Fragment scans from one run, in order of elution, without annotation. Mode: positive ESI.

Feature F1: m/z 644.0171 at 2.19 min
185.953:22
212.925:17
311.982:12
329.968:13
373.966:21
455.978:16
457.875:13
479.278:13
496.679:13
519.993:13
538.016:12
562.011:14
563.138:18
582.019:33
602.024:166
603.020:16
606.490:14
637.986:14
641.003:318
641.503:102
641.999:31
644.010:1000

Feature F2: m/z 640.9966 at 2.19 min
228.908:42
269.928:31
271.945:42
331.852:36
333.942:41
393.946:64
393.975:47
394.969:39
408.013:32
438.973:36
453.988:35
455.981:36
476.001:36
498.003:45
518.009:115
540.005:55
562.009:49
602.022:326
603.023:132
617.969:52
636.022:40
641.003:1000

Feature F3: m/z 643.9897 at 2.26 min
246.914:39
246.999:39
247.939:50
293.943:39
391.989:38
455.871:38
518.002:96
540.011:43
561.965:50
562.007:45
582.018:68
602.026:744
603.025:43
604.953:41
605.021:55
617.974:50
631.013:40
632.757:43
640.944:53
641.003:1000
641.509:211
642.005:74

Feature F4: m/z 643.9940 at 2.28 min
191.847:69
207.946:95
247.935:115
294.930:71
309.955:93
373.971:69
396.339:67
499.995:129
508.954:76
519.996:78
538.016:86
542.002:138
582.017:199
601.947:97
602.020:881
603.038:110
619.024:63
637.974:130
639.979:76
641.001:1000
641.216:69
641.502:369

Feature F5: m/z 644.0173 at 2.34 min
248.982:13
269.941:14
286.941:12
349.012:13
353.294:13
353.965:11
393.972:21
439.974:10
534.024:10
538.019:10
538.695:11
582.016:33
583.005:10
602.026:145
603.037:19
604.019:11
637.986:28
640.551:10
641.004:255
641.500:84
642.010:34
644.011:1000

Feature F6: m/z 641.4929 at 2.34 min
195.966:74
215.963:77
287.951:149
308.892:77
311.978:67
351.962:79
353.959:109
358.787:97
391.978:129
435.982:87
456.009:74
493.565:102
539.995:122
581.856:82
582.036:127
599.950:69
600.168:69
601.967:82
602.018:1000
603.024:194
617.966:89
622.015:97

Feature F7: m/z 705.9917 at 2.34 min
240.950:58
292.927:87
304.054:94
330.925:67
386.914:60
460.043:72
461.001:67
465.432:80
486.965:72
487.368:101
508.440:60
520.622:58
534.999:92
582.027:75
602.015:157
617.970:63
622.029:296
637.989:72
638.948:75
640.955:60
644.012:1000
645.015:342

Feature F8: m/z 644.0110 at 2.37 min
175.964:15
185.949:19
229.918:22
310.057:18
337.117:18
455.988:29
475.987:21
477.987:24
518.004:19
519.015:15
538.019:19
541.007:19
542.008:22
562.021:17
563.023:20
582.015:45
602.020:200
603.026:30
622.018:34
641.003:327
641.496:82
644.011:1000

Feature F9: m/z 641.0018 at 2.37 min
115.893:46
168.005:60
183.947:47
210.919:59
211.988:46
247.928:67
248.974:63
274.929:56
288.929:71
291.924:54
435.961:61
455.989:59
482.717:59
518.002:92
540.003:47
562.018:89
579.936:60
582.024:101
602.019:559
603.036:120
622.047:75
641.004:1000

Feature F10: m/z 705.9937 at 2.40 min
221.935:45
232.948:41
276.852:51
325.097:60
331.974:71
376.029:41
488.785:41
497.999:45
542.016:51
582.019:46
602.034:64
622.034:159
623.044:60
630.232:50
641.003:89
643.877:46
644.016:1000
645.012:278
645.295:46
646.005:48
667.429:45
705.985:484

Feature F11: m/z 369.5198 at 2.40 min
93.073:324
201.791:438
216.931:390
229.920:486
246.924:486
247.934:505
250.931:419
287.938:286
297.987:609
309.003:286
311.953:409
317.201:333
317.998:371
327.964:324
333.945:295
334.129:314
339.003:1000
348.010:305
348.707:390
349.007:352
357.228:428
360.010:533

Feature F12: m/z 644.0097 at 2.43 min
212.917:15
245.939:16
248.978:14
252.931:13
287.948:14
349.018:12
455.982:16
497.996:12
519.012:12
540.012:25
541.989:11
544.000:12
582.018:24
602.022:127
603.039:16
619.955:12
622.015:18
640.870:11
641.002:341
641.507:85
642.009:53
644.011:1000

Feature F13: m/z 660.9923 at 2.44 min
232.923:107
254.896:82
270.918:113
288.834:89
303.961:89
377.108:100
406.410:96
496.775:89
521.464:82
537.040:82
565.578:93
582.020:79
602.032:570
603.005:103
603.046:86
622.021:179
641.002:1000
641.506:151
641.700:89
642.525:203
650.014:175
656.615:96

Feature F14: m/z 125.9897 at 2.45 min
84.959:1000
102.968:217
120.977:125

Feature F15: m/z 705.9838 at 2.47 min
84.081:82
99.042:79
140.006:68
229.078:74
232.915:71
247.932:71
278.971:79
287.949:68
299.914:82
306.896:74
444.735:77
573.978:82
602.015:291
617.957:112
622.043:137
641.507:77
644.009:1000
645.013:203
646.021:93
650.003:79
699.016:93
705.983:532

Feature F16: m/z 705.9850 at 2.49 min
141.023:61
178.102:81
207.112:76
280.864:94
287.955:94
337.102:66
339.227:76
443.319:79
506.853:66
542.009:94
547.967:81
602.026:188
621.931:71
622.025:120
644.016:1000
644.093:81
645.012:125
646.000:84
651.892:89
679.991:76
704.001:66
705.986:399

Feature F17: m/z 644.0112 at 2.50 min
105.895:20
248.920:22
369.936:18
373.970:18
477.999:14
519.010:15
549.471:14
582.018:44
583.011:18
597.375:15
602.017:184
603.031:37
617.986:18
623.999:14
631.183:14
631.381:14
634.461:17
641.004:300
641.136:17
641.502:128
642.499:26
644.013:1000

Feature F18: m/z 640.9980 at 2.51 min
160.895:64
227.923:79
254.920:126
285.948:83
301.234:64
362.120:72
373.968:118
391.986:77
416.814:77
435.964:75
518.005:203
537.801:64
542.013:64
561.989:77
578.939:58
580.768:97
582.012:60
601.925:68
602.018:391
603.030:70
622.059:62
641.006:1000

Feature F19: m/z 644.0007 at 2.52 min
183.954:54
204.969:47
209.940:47
269.999:48
288.932:70
348.960:54
373.962:54
413.981:58
453.905:56
538.022:80
540.011:54
541.991:58
545.857:55
562.023:58
582.010:154
602.025:540
602.318:62
603.016:91
622.031:72
641.004:1000
641.508:365
642.008:78

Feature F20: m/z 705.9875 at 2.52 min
143.014:70
236.007:52
286.955:52
289.940:50
342.959:48
368.835:46
406.799:66
415.132:56
445.896:54
506.132:100
533.847:64
552.893:46
568.546:71
600.008:46
602.018:127
621.986:64
641.004:66
644.015:1000
645.015:135
677.991:60
686.952:50
698.002:77

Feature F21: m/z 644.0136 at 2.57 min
268.986:19
286.939:15
318.999:16
333.965:20
415.974:16
455.986:20
520.000:31
521.994:15
540.020:20
541.005:21
562.000:14
562.032:18
582.015:45
597.090:15
602.028:148
603.021:16
622.031:15
637.972:21
641.003:340
641.508:88
642.017:72
644.010:1000

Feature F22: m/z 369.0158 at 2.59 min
120.974:588
147.070:424
160.815:365
198.027:353
229.923:353
243.942:447
246.915:365
247.933:1000
259.199:400
266.025:376
268.953:376
270.929:494
288.987:412
307.998:376
330.931:365
339.000:365
339.229:353
341.025:424
341.962:506
347.422:482
349.216:424
351.020:365

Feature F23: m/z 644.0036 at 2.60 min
288.931:14
297.850:13
457.994:21
475.817:17
498.466:19
501.019:18
538.015:13
540.006:14
582.011:40
583.027:20
589.387:16
601.954:17
602.017:131
603.025:30
617.981:13
639.975:29
640.394:16
640.941:18
641.005:267
641.502:76
642.013:68
644.011:1000

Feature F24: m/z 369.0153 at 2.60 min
148.962:465
167.020:394
169.021:479
188.974:451
227.955:423
243.941:873
246.974:408
247.927:774
252.914:380
260.031:380
269.937:423
285.084:507
286.956:394
313.947:789
329.007:366
339.012:732
348.010:747
349.012:451
351.003:423
353.953:394
355.960:591
358.015:1000

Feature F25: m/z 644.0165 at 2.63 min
212.917:12
243.954:15
290.936:15
301.163:11
309.948:16
316.941:12
477.988:12
518.007:12
539.988:15
546.897:18
562.963:12
602.024:137
603.014:22
622.029:20
637.938:12
639.277:13
640.913:20
641.002:385
641.230:16
641.506:133
641.993:45
644.011:1000

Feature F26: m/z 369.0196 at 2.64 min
83.082:421
191.957:408
207.030:408
228.971:605
236.951:447
243.166:447
245.940:526
247.933:895
248.917:579
259.123:408
322.212:460
327.000:434
339.711:421
340.016:855
348.694:434
348.965:487
349.001:1000
349.923:540
350.013:684
350.989:526
353.958:460
360.006:434

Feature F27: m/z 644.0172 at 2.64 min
289.947:18
297.995:28
310.988:18
318.994:15
393.951:15
435.976:39
455.880:16
455.990:17
518.017:17
562.003:23
582.020:23
602.025:155
603.032:36
610.817:17
611.066:18
621.998:28
641.003:402
641.139:19
641.237:16
641.512:182
642.009:37
644.009:1000

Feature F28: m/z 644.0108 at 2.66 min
226.974:21
245.936:22
246.916:23
247.948:17
252.927:18
254.925:39
311.965:17
351.965:22
455.977:22
526.073:17
542.009:37
562.009:23
577.955:20
582.012:43
602.025:269
603.021:39
606.430:22
622.011:19
641.002:349
641.501:102
642.036:40
644.012:1000

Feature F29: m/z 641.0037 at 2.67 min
246.925:45
265.947:51
285.947:59
288.928:57
297.963:62
315.852:71
329.950:62
353.958:92
435.982:59
477.980:63
518.004:50
519.996:57
542.013:51
562.006:78
574.265:60
582.009:119
602.027:528
603.020:146
604.029:98
619.978:56
622.037:59
641.007:1000

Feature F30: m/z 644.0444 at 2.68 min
168.978:37
212.917:68
228.972:34
251.930:32
477.990:36
490.224:35
498.009:40
499.001:48
518.004:60
540.006:57
551.946:40
561.997:36
582.017:81
602.023:233
603.034:81
604.902:33
640.726:36
640.918:32
641.004:1000
641.249:36
641.505:213
642.522:53

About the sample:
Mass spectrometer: impact
Method: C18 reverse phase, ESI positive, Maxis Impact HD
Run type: blank
Project: Malawi Legume Study
